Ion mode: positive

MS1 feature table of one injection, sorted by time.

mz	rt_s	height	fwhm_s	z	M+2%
181.926	308	1.1e1	15	-	-
109.965	308	1.1e1	26	-	-
304.977	309	1.5e1	7	-	-
231.045	309	1.4e1	9	-	-
153.959	309	1.1e1	6	-	-
153.124	309	1.0e1	8	-	-
116.963	310	1.4e1	18	-	-
236.939	310	1.3e1	16	-	-
126.967	310	1.2e1	14	-	-
185.984	310	1.1e1	20	-	-
295.886	310	9.1e0	12	-	-
187.924	311	1.8e1	11	-	-
102.954	311	7.1e0	16	-	-
105.034	312	9.1e0	5	-	-
313.902	313	1.3e1	7	-	-
153.961	315	1.4e1	5	-	-
142.989	316	2.2e1	5	-	-
145.048	316	2.1e1	4	-	-
554.002	318	1.3e1	8	-	-
178.990	319	2.2e1	18	-	-
184.927	319	1.6e1	10	-	-
223.989	319	9.1e0	13	-	-
223.058	320	6.1e0	12	-	-
231.046	321	2.0e1	8	-	-
297.083	321	1.5e1	11	-	-
109.971	321	1.3e1	6	-	-
144.964	321	8.1e0	11	-	-
109.026	321	5.1e0	4	-	-
281.046	323	1.3e1	9	-	-
118.966	323	9.1e0	7	-	-
261.848	323	4.1e0	7	-	-
300.856	324	1.1e1	6	-	-
155.004	324	8.0e0	8	-	-
408.991	324	6.1e0	8	-	-
121.958	324	5.1e0	6	-	-
297.087	325	1.3e1	8	-	-
126.966	325	1.1e1	9	-	-
100.958	326	2.1e1	64	-	-
116.971	326	1.5e1	10	-	-
158.000	326	1.5e1	12	-	-
267.893	326	1.5e1	21	-	-
153.958	326	1.2e1	10	-	-
211.429	326	1.0e1	12	-	-
146.960	326	6.1e0	17	-	-
101.223	326	4.1e0	6	-	-
108.960	327	2.0e1	6	-	-
101.044	327	4.1e0	9	-	-
155.966	328	1.2e1	8	-	-
426.831	328	5.8e0	7	-	-
103.965	331	8.1e0	7	-	-
109.029	331	6.1e0	5	-	-
438.776	331	6.1e0	12	-	-
188.422	331	4.1e0	11	-	-
108.964	332	2.0e1	9	-	-
158.004	332	1.3e1	12	-	-
109.972	332	1.2e1	9	-	-
176.961	334	7.5e0	10	-	-
108.515	335	1.3e1	46	-	-
100.086	335	3.6e0	12	-	-
304.862	336	1.2e1	9	-	-
127.040	336	9.1e0	13	-	-
342.814	336	5.1e0	4	-	-
130.966	337	1.9e1	43	-	-
105.030	337	4.1e0	16	-	-
258.873	340	9.8e0	8	-	-
103.960	340	6.2e0	7	-	-
178.989	341	2.0e1	12	-	-
147.946	341	1.7e1	9	-	-
111.517	341	6.1e0	9	-	-
207.158	342	8.1e0	11	-	-
181.930	342	8.1e0	10	-	-
309.222	342	6.8e0	6	-	-
108.961	343	1.9e1	16	-	-
243.887	343	1.8e1	12	-	-
317.051	343	1.5e1	4	-	-
124.957	343	1.4e1	14	-	-
297.080	343	1.2e1	8	-	-
128.033	343	8.1e0	26	-	-
272.872	343	5.9e0	4	-	-
351.100	344	1.2e1	6	-	-
223.065	344	8.1e0	11	-	-
155.967	344	6.9e0	12	-	-
225.880	345	4.1e0	10	-	-
308.885	346	4.1e0	6	-	-
184.927	347	1.6e1	12	-	-
382.851	347	8.5e0	7	-	-
126.967	348	1.1e1	13	-	-
109.967	349	1.5e1	27	-	-
211.431	349	7.1e0	7	-	-
185.923	351	1.4e1	15	-	-
231.049	351	1.2e1	14	-	-
100.111	351	4.1e0	8	-	-
442.774	352	9.1e0	7	-	-
178.990	354	1.6e1	8	-	-
304.975	354	8.1e0	7	-	-
112.958	355	2.2e1	16	-	-
243.883	355	1.2e1	7	-	-
388.158	356	1.1e1	5	-	-
111.965	356	8.1e0	11	-	-
204.975	356	5.1e0	6	-	-
159.964	357	1.0e1	8	-	-
109.029	357	7.1e0	6	-	-
100.956	358	1.7e1	8	-	-
118.960	358	7.5e0	9	-	-
128.032	358	7.1e0	6	-	-
185.991	359	9.7e0	10	-	-
554.031	362	9.1e0	5	-	-
128.951	363	2.2e1	20	-	-
300.863	363	1.2e1	8	-	-
391.274	365	1.0e1	7	-	-
295.879	367	9.1e0	8	-	-
114.970	369	1.6e1	7	-	-
103.966	369	8.1e0	16	-	-
207.068	369	7.1e0	12	-	-
444.852	369	4.1e0	8	-	-
124.961	370	1.1e1	20	-	-
110.976	370	1.0e1	17	-	-
114.946	371	7.3e0	6	-	-
408.998	371	5.1e0	9	-	-
144.963	372	9.2e0	8	-	-
256.859	372	6.5e0	11	-	-
100.956	373	1.6e1	10	-	-
211.432	373	8.1e0	10	-	-
110.952	373	6.1e0	9	-	-
304.862	374	1.7e1	9	-	-
185.923	375	1.6e1	16	-	-
124.954	375	1.5e1	17	-	-
241.885	375	1.0e1	9	-	-
385.820	375	4.1e0	10	-	-
313.899	376	1.2e1	6	-	-
155.968	376	8.9e0	7	-	-
298.856	377	1.5e1	13	-	-
297.079	377	1.4e1	11	-	-
260.879	377	7.1e0	12	-	-
101.101	378	8.6e0	5	-	-
597.119	378	7.1e0	6	-	-
565.142	380	1.5e1	8	-	-
575.157	380	1.2e1	7	-	-
124.958	380	1.1e1	6	-	-
153.129	380	6.1e0	10	-	-
188.976	380	6.1e0	6	-	-
155.005	380	5.0e0	12	-	-
191.141	381	1.7e1	4	-	-
102.509	381	1.0e1	16	-	-
322.983	381	7.1e0	8	-	-
100.180	381	3.0e0	8	-	-
142.992	382	1.8e1	10	-	-
306.888	382	1.2e1	9	-	-
181.926	382	1.0e1	18	-	-
119.960	383	2.1e1	34	-	-
189.925	383	8.1e0	7	-	-
287.855	383	6.1e0	14	-	-
293.881	384	8.6e0	12	-	-
118.965	384	8.1e0	10	-	-
267.895	385	1.5e1	12	-	-
188.425	385	3.0e0	8	-	-
108.962	386	1.7e1	34	-	-
236.939	386	1.3e1	8	-	-
158.004	387	1.5e1	34	-	-
155.968	387	1.0e1	8	-	-
149.932	387	9.3e0	6	-	-
382.848	387	5.1e0	10	-	-
146.957	388	7.1e0	7	-	-
243.886	389	1.6e1	12	-	-
103.963	389	9.1e0	10	-	-
433.111	389	6.5e0	6	-	-
441.739	389	5.1e0	9	-	-
282.061	389	5.1e0	9	-	-
437.768	389	4.1e0	6	-	-
267.900	390	1.9e1	8	-	-
283.854	390	7.1e0	21	-	-
171.968	390	6.1e0	7	-	-
102.504	392	1.3e1	22	-	-
195.994	392	8.1e0	6	-	-
179.991	393	4.1e0	8	-	-
306.880	394	1.4e1	4	-	-
111.518	394	1.3e1	13	-	-
147.944	395	1.9e1	10	-	-
185.987	395	1.1e1	13	-	-
241.884	395	1.0e1	17	-	-
108.911	395	4.1e0	10	-	-
116.966	396	1.3e1	13	-	-
149.986	396	5.1e0	6	-	-
126.960	397	1.3e1	10	-	-
153.122	397	1.2e1	7	-	-
110.977	397	8.1e0	8	-	-
302.854	398	1.6e1	8	-	-
124.958	398	1.4e1	20	-	-
108.515	398	1.0e1	16	-	-
100.958	399	2.0e1	10	-	-
141.988	399	1.6e1	8	-	-
189.928	399	6.1e0	10	-	-
184.925	401	1.5e1	11	-	-
119.953	401	1.4e1	8	-	-
174.957	401	6.1e0	14	-	-
110.951	402	1.1e1	5	-	-
100.121	403	6.1e0	11	-	-
174.957	404	6.1e0	14	-	-
585.266	404	3.0e0	7	-	-
116.965	405	1.2e1	7	-	-
